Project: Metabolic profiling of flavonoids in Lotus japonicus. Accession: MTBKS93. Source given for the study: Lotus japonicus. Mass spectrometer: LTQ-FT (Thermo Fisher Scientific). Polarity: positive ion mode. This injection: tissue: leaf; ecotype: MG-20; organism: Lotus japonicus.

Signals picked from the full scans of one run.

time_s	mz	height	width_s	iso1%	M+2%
1953	843.2551	6.7e3	19	-	-
1953	405.7055	3.8e3	23	-	-
1957	827.2469	2.2e4	19	141	-
1957	405.4590	1.3e4	125	-	-
1957	709.2136	1.2e4	19	-	-
1957	552.3547	8.8e3	42	-	-
1957	224.1856	8.7e3	45	-	-
1957	559.8563	5.0e3	34	-	-
1960	380.0275	7.6e3	121	-	-
1960	381.0358	6.6e3	46	-	-
1960	857.2464	3.8e3	15	-	-
1964	922.2625	2.3e4	23	-	-
1964	857.2722	2.3e4	23	42	-
1964	250.2090	1.2e4	31	-	-
1964	382.0294	5.7e3	70	-	-
1964	224.7349	5.1e3	100	-	-
1968	405.2083	1.5e4	99	-	-
1968	540.9474	1.2e4	150	-	-
1968	879.2537	9.1e3	23	-	-
1968	236.1838	8.6e3	65	-	-
1968	294.2603	6.6e3	27	-	-
1968	374.5684	5.9e3	31	-	-
1968	372.9067	3.9e3	27	-	-
1972	914.2576	1.6e4	19	-	-
1972	570.8279	1.2e4	64	-	-
1976	309.9977	7.1e3	45	-	-
1976	207.1588	6.6e3	31	-	-
1976	203.0953	5.7e3	54	-	-
1979	697.1983	2.3e4	13	-	-
1979	681.2770	2.2e4	8	-	-
1979	467.1163	2.1e4	8	-	-
1979	1124.7421	9.4e3	16	-	-
1979	280.9167	8.1e3	238	-	-
1979	1140.6088	6.2e3	24	-	-
1979	375.2318	5.6e3	21	-	-
1981	358.0868	2.3e4	22	-	-
1981	1208.2481	1.2e4	11	89	-
1981	403.7751	1.1e4	11	-	-
1981	455.8611	1.0e4	14	-	-
1981	1108.4968	1.0e4	19	-	-
1984	403.7711	1.2e4	14	79	-
1984	604.1503	1.1e4	9	-	-
1984	403.7666	1.1e4	14	85	-
1984	223.4933	9.1e3	29	-	-
1986	595.1246	1.6e4	11	-	-
1986	308.5722	1.2e4	22	-	-
1986	298.0912	1.1e4	11	-	-
1986	595.2129	9.9e3	9	-	-
1986	604.4017	9.9e3	11	-	-
1986	378.0260	3.9e3	150	-	-
1988	308.5745	1.8e4	18	-	-
1988	619.1542	1.5e4	19	-	-
1988	867.4050	9.4e3	22	169	-
1988	1124.7879	5.3e3	19	-	-
1990	267.2359	7.2e3	33	-	-
1990	1101.6287	6.1e3	54	-	-
1993	376.0324	1.9e4	23	-	-
1993	751.6180	1.1e4	26	-	-
1993	358.5884	7.2e3	14	-	-
1995	224.1855	1.2e4	10	-	-
1995	563.3453	9.2e3	211	-	-
1995	642.2394	8.3e3	13	-	-
1995	207.1591	6.8e3	21	-	-
1998	405.2080	1.6e4	36	-	-
1998	375.2322	5.5e3	41	-	-
2000	405.4590	1.3e4	36	-	-
2000	570.8280	1.1e4	28	-	-
2000	270.1375	4.2e3	24	-	-
2003	665.1719	2.3e4	12	-	-
2003	250.2095	1.2e4	102	-	-
2003	1126.6457	1.1e4	265	-	-
2003	224.7344	4.0e3	16	-	-
2005	540.9471	1.1e4	40	-	-
2005	224.1856	8.7e3	46	-	-
2005	405.7104	6.5e3	34	-	-
2005	260.1131	6.3e3	83	-	-
2005	561.8623	5.7e3	38	-	-
2009	570.3257	2.1e4	37	-	-
2009	1119.6839	1.2e4	21	-	-
2009	812.4201	9.4e3	30	-	-
2009	229.1411	6.4e3	35	-	-
2009	559.3532	6.4e3	28	-	-
2009	203.0953	5.9e3	25	-	-
2013	1146.7553	1.9e4	27	-	-
2013	821.4064	1.4e4	29	78	-
2013	1148.7640	9.4e3	19	-	-
2013	305.1425	7.5e3	58	-	-
2013	818.9141	6.6e3	23	-	-
2024	294.2640	2.2e4	44	-	-
2024	562.8354	1.3e4	61	-	-
2024	391.2844	8.5e3	29	-	-
2024	1123.7969	4.0e3	32	-	-
2028	595.1225	1.7e4	22	43	-
2028	911.6929	1.6e4	21	-	-
2028	550.8417	1.6e4	777	49	-
2028	615.1432	1.5e4	21	-	-
2028	1110.6650	1.3e4	36	-	-
2028	1124.7409	1.0e4	37	-	-
2028	455.6141	8.8e3	15	-	-
2028	207.1592	8.0e3	25	-	-
2028	595.2287	7.1e3	15	-	-
2028	1123.5404	7.0e3	93	-	-
2028	367.2324	6.4e3	202	-	-
2030	455.8617	1.4e4	19	-	-
2030	604.4017	1.2e4	13	-	-
2030	1101.6275	7.5e3	86	-	-
2030	382.0294	6.1e3	39	-	-
2032	741.2245	2.0e4	9	-	-
2032	1051.2301	1.7e4	13	-	-
2032	298.0909	1.4e4	19	-	-
2032	267.2360	8.7e3	33	-	-
2032	559.8639	8.7e3	259	-	-
2032	403.7662	8.4e3	17	-	-
2032	367.2380	8.1e3	58	-	-
2032	606.6659	8.0e3	13	-	-
2032	1123.7785	8.0e3	16	-	-
2034	595.1261	1.9e4	9	38	-
2034	911.1909	1.9e4	16	-	-
2034	272.1914	1.7e4	60	-	-
2034	455.6105	1.4e4	19	-	-
2034	1208.2514	1.2e4	13	-	-
2034	403.7712	9.7e3	16	86	-
2037	807.7384	1.8e4	11	-	-
2037	622.1258	1.6e4	19	-	-
2037	308.5751	1.6e4	23	-	-
2037	889.1774	1.4e4	19	-	-
2037	604.1495	1.3e4	9	-	-
2037	308.5713	9.4e3	24	-	-
2039	308.5741	1.9e4	24	-	-
2039	266.2304	1.3e4	19	-	-
2039	281.1734	7.7e3	26	-	-
2039	307.0695	7.6e3	9	-	-
2039	1203.3888	5.7e3	18	-	-
2041	358.0868	1.8e4	24	-	-
2041	1124.6119	1.6e4	280	-	-
2041	280.9196	1.3e4	105	-	-
2041	1107.9970	1.2e4	11	-	-
2041	569.8274	6.0e3	37	-	-
2044	249.2040	1.6e4	14	-	-
2044	679.1188	1.4e4	12	-	-
2044	867.4041	1.3e4	12	-	-
2044	270.1402	5.8e3	40	-	-
2046	236.1837	6.0e3	13	-	-
2048	460.1451	2.3e4	10	-	-
2048	207.1592	9.0e3	45	-	-
2048	281.1674	4.9e3	97	-	-
2051	367.2299	6.5e3	40	-	-
2051	203.0946	4.8e3	38	-	-
2054	378.0299	1.9e4	19	-	-
2054	562.3600	6.1e3	39	-	-
2056	294.2639	2.3e4	52	-	-
2056	818.4130	1.1e4	81	-	-
2056	559.8566	4.9e3	28	-	-
2068	267.2358	6.9e3	23	-	-
2068	367.5654	6.3e3	28	-	-
2068	375.2324	5.6e3	93	-	-
2068	1120.6889	3.9e3	21	-	-
2071	405.4624	9.2e3	26	-	-
2071	609.2585	6.1e3	30	-	-
2071	559.3542	5.0e3	60	-	-
2079	835.2642	5.1e3	12	-	-
2079	1123.5239	3.9e3	21	-	-
2081	1143.3307	2.0e4	9	-	-
2081	575.6438	2.0e4	12	70	-
2081	1148.7800	2.0e4	9	-	-
2081	1152.2449	1.9e4	12	-	-
2081	343.0815	1.8e4	12	-	-
2081	433.1131	1.7e4	12	-	-
2081	811.2836	1.6e4	17	-	-
2081	283.0773	1.6e4	12	-	-
2081	927.9870	1.4e4	35	-	-
2081	293.5688	1.3e4	9	-	-
2081	1043.9849	1.1e4	23	-	-
2081	391.2845	9.0e3	79	-	-
2081	552.3550	7.5e3	32	-	-
2081	1123.7963	6.2e3	50	-	-
2083	1192.6947	2.3e4	32	-	-
2083	759.0031	2.0e4	17	-	-
2083	928.0981	1.9e4	19	-	-
2083	945.9960	1.4e4	17	-	-
2083	587.1257	1.4e4	14	-	-
2083	955.2484	1.2e4	17	-	-
2083	928.3201	1.1e4	19	-	-
2083	1087.6803	6.6e3	22	-	-
2083	375.2257	6.5e3	190	-	-
2083	1123.5466	4.8e3	17	69	-
2086	674.6702	2.2e4	21	-	-
2086	1043.7347	2.2e4	31	-	-
2086	1192.2662	2.0e4	27	-	-
2086	1123.6068	2.0e4	45	-	-
2086	1192.4091	1.9e4	23	-	-
2086	835.4892	1.6e4	16	-	-
2086	1193.1239	1.5e4	35	-	-
2086	1181.2947	1.4e4	14	-	-
2086	562.8359	1.3e4	166	-	-
2086	927.5421	1.3e4	43	217	-
2086	946.1616	9.8e3	19	-	-
2086	281.1705	9.8e3	58	-	-
2086	405.7069	9.1e3	24	-	-
2086	229.1411	7.7e3	52	-	-
2086	576.1363	7.0e3	12	-	-
2086	203.0931	5.4e3	83	-	-
2088	758.6273	2.1e4	17	-	-
2088	867.2885	2.0e4	12	-	-
2088	759.3542	1.9e4	31	-	-
2088	1011.1673	1.6e4	18	87	-
2088	810.9970	1.6e4	21	-	-
2088	1011.5013	1.3e4	18	-	-
2088	224.1857	1.0e4	36	-	-
2088	1043.2365	8.4e3	17	-	-
2088	236.1839	7.5e3	66	-	-
2088	1192.1210	7.3e3	23	-	-
2090	758.8781	2.2e4	12	-	-
2090	835.3886	2.0e4	17	-	-
2090	1043.3590	1.6e4	18	-	-
2093	681.1670	2.4e4	15	-	-
2093	378.0302	2.1e4	12	-	-
2093	1192.9803	1.8e4	27	-	-
2093	759.1716	1.5e4	23	-	-
2096	811.1403	1.6e4	27	-	-
2096	207.1588	5.8e3	14	-	-
2099	561.2159	2.0e4	14	-	-
2099	1147.7569	1.2e4	17	-	-
2099	224.1856	1.1e4	30	-	-
2099	203.0953	5.8e3	102	-	-
2103	304.6410	2.4e4	55	-	-
2103	271.1854	1.3e4	28	-	-
2107	370.6129	2.3e4	11	-	-
2107	433.1132	1.9e4	15	-	-
2107	405.2082	1.8e4	148	-	-
2107	370.6086	9.2e3	11	-	-
2107	609.2586	6.8e3	59	-	-
2107	375.2320	6.8e3	154	-	-
2112	617.1452	1.3e4	19	-	-
2112	811.3967	1.1e4	33	51	-
2112	207.1591	6.4e3	39	-	-
2112	405.7136	3.4e3	29	-	-
2115	612.1606	2.2e4	19	76	-
2115	631.1343	2.0e4	19	-	-
2118	350.1449	1.9e4	23	-	-
2118	464.1158	1.9e4	15	-	-
2118	610.2717	1.5e4	145	-	-
2118	615.1691	1.3e4	19	-	-
2118	637.1520	1.3e4	14	-	-
2118	321.1440	1.2e4	11	-	-
2118	319.0790	1.1e4	15	-	-
2118	305.1425	1.0e4	128	-	-
2118	646.0986	9.8e3	19	-	-
2122	223.4825	7.4e3	29	-	-
2122	270.1371	4.1e3	43	-	-
2126	270.1405	4.2e3	85	-	-
2130	997.3430	2.4e4	41	-	-
2130	540.6129	1.9e4	56	-	-
2130	541.2816	6.9e3	21	-	-
2130	405.7095	6.2e3	95	-	-
2133	1289.4407	2.2e4	14	-	-
2133	294.2640	1.9e4	37	-	-
2133	997.1995	1.7e4	24	-	-
2133	538.2284	1.4e4	11	-	-
2133	1127.3378	1.3e4	11	-	-
2133	610.2138	7.9e3	26	-	-
2136	700.1401	2.3e4	10	-	-
2136	997.6294	1.8e4	26	-	-
2136	227.0573	1.8e4	14	27	-
2136	405.4591	1.6e4	119	-	-
2136	351.5749	1.3e4	14	-	-
2136	227.0560	1.3e4	14	37	-
2136	227.0545	1.1e4	11	42	-
2136	1125.6116	5.9e3	101	-	-
2136	367.5644	3.9e3	81	-	-
2136	1102.6298	3.6e3	21	-	-
2138	374.8990	1.4e4	16	-	-
2138	670.2346	1.3e4	23	-	-
2138	1396.2793	1.3e4	27	-	-
2138	997.0577	1.2e4	41	-	-
2138	645.1792	1.0e4	20	-	-
2138	382.0293	8.5e3	48	-	-
2138	236.1840	5.6e3	31	-	-
2138	1123.5678	3.7e3	16	-	-
2141	997.7729	2.0e4	27	-	-
2141	1153.5818	1.8e4	49	-	-
2141	999.4390	1.3e4	18	-	-
2141	395.1915	1.3e4	27	-	-
2141	1163.0631	1.3e4	24	297	-
2141	999.8390	1.3e4	21	-	-
2141	272.1913	1.1e4	20	-	-
2141	1150.4938	9.8e3	16	-	-
2141	224.1857	9.7e3	26	-	-
2141	1395.8793	8.1e3	26	-	-
2143	1153.3517	2.3e4	11	-	-
2143	379.1001	1.9e4	13	-	-
2143	570.3255	1.9e4	56	-	-
2143	1070.8269	1.6e4	13	-	-
2143	825.2812	1.3e4	15	-	-
2143	1071.1848	1.3e4	33	-	-
2146	997.9152	2.0e4	22	-	-
2146	1249.2954	1.7e4	25	-	-
2146	999.7060	1.5e4	20	-	-
2146	1396.0765	1.3e4	29	-	-
2146	1249.2136	1.1e4	11	-	-
2146	818.4134	9.8e3	38	-	-
2146	821.9084	9.8e3	114	-	-
2146	1123.5430	7.9e3	52	-	-
2146	1249.0482	7.7e3	28	146	-
2146	1071.1415	6.2e3	23	-	-
2146	1101.7568	5.5e3	42	-	-
2149	1153.1957	2.4e4	15	-	-
2149	1153.1214	2.2e4	9	-	-
2149	457.2069	1.5e4	12	-	-
2149	1362.9616	1.1e4	23	-	-
2149	811.3966	1.0e4	58	-	-
2149	250.2095	8.3e3	26	-	-
2149	559.8694	5.8e3	50	-	-
2152	304.6409	2.2e4	36	-	-
2152	1070.9000	1.6e4	23	-	-
2152	570.8279	1.3e4	42	-	-
2152	1071.0403	1.1e4	30	-	-
2152	405.7101	6.9e3	64	-	-
2152	224.7349	5.2e3	128	-	-
2155	1153.2758	2.2e4	22	-	-
2155	1070.9706	1.7e4	55	-	-
2155	343.0903	1.6e4	14	-	-
2155	999.5726	8.7e3	43	-	-
2155	380.0274	7.6e3	70	-	-
2159	540.9472	1.9e4	52	-	-
2159	827.2385	1.7e4	17	-	-
2159	1071.1130	1.3e4	38	-	-
2159	413.6313	1.0e4	15	-	-
2159	1139.6080	6.5e3	28	-	-
2159	367.2376	6.4e3	62	-	-
2159	367.2349	5.5e3	111	-	-
2163	382.0295	5.2e3	26	-	-
2167	839.2901	2.3e4	23	-	-
2167	695.2305	1.9e4	15	-	-
2167	1048.8617	1.5e4	15	-	-
2167	839.4903	1.3e4	41	-	-
2167	305.1427	8.1e3	15	-	-
2170	839.3905	1.8e4	37	-	-
2170	839.1896	1.7e4	23	100	-
2170	818.9152	9.9e3	29	87	-
2170	1148.7597	8.9e3	35	-	-
2170	569.8274	7.7e3	94	-	-
2170	1146.7130	6.4e3	19	-	-
2170	1123.5253	5.8e3	29	-	-
2170	552.3540	5.4e3	25	-	-
2174	839.0898	2.4e4	23	-	-
2174	763.0823	1.4e4	27	-	-
2174	821.4065	1.4e4	66	-	-
2174	1048.9871	1.0e4	19	-	-
2174	624.1924	1.0e4	25	-	-
2174	270.1417	4.8e3	37	-	-
2174	224.7349	4.7e3	22	-	-
2174	375.2338	4.3e3	89	-	-
2178	809.2547	1.9e4	14	-	-
2178	457.2069	1.6e4	14	-	-
2178	405.4608	1.3e4	27	-	-
2178	1126.6457	1.2e4	119	-	-
2178	246.1222	1.1e4	12	-	-
2178	207.1592	6.9e3	59	-	-
2178	367.5704	4.8e3	42	-	-
2182	497.1914	2.0e4	14	-	-
2182	349.0897	1.6e4	14	-	-
2182	645.1795	1.6e4	18	-	-
2182	647.1555	1.3e4	18	-	-
2182	932.6559	1.1e4	29	-	-
2182	1123.7832	6.7e3	125	67	-
2186	376.0323	1.9e4	14	-	-
2186	479.1206	1.9e4	14	-	-
2186	405.2088	1.8e4	31	-	-
2186	677.1171	1.3e4	20	-	-
2186	637.1516	1.2e4	14	-	-
2186	250.2093	1.1e4	70	-	-
2186	1048.7364	8.6e3	33	-	-
2186	267.2363	8.1e3	42	-	-
2186	270.1381	5.5e3	98	-	-
2186	304.6466	4.2e3	41	-	-
2188	615.1687	1.1e4	16	-	-
2192	1101.6295	7.5e3	59	-	-
2196	236.1839	8.5e3	30	-	-
2198	871.2611	2.2e4	13	-	-
2198	579.1320	2.0e4	26	-	-
2198	1326.3787	1.6e4	16	-	-
2198	1195.2922	1.6e4	20	-	-
2198	433.1022	1.3e4	18	-	-
2198	579.2104	1.1e4	16	-	-
2198	393.1062	8.8e3	18	-	-
2200	216.5560	2.0e4	16	39	-
2200	580.2016	1.2e4	18	-	-
2200	590.1516	1.0e4	23	-	-
2200	579.1144	1.0e4	18	-	-
2200	241.7440	9.3e3	16	-	-
2200	300.5789	7.7e3	26	-	-
2200	1102.6207	5.6e3	27	-	-
2202	1163.4041	2.2e4	11	-	-
2202	1159.3407	1.6e4	16	-	-
2202	435.6460	1.3e4	13	-	-
2205	290.5877	2.3e4	16	-	-
2205	1303.3923	2.2e4	13	-	-
2205	241.7454	1.1e4	9	-	-
2205	280.9224	1.1e4	130	-	-
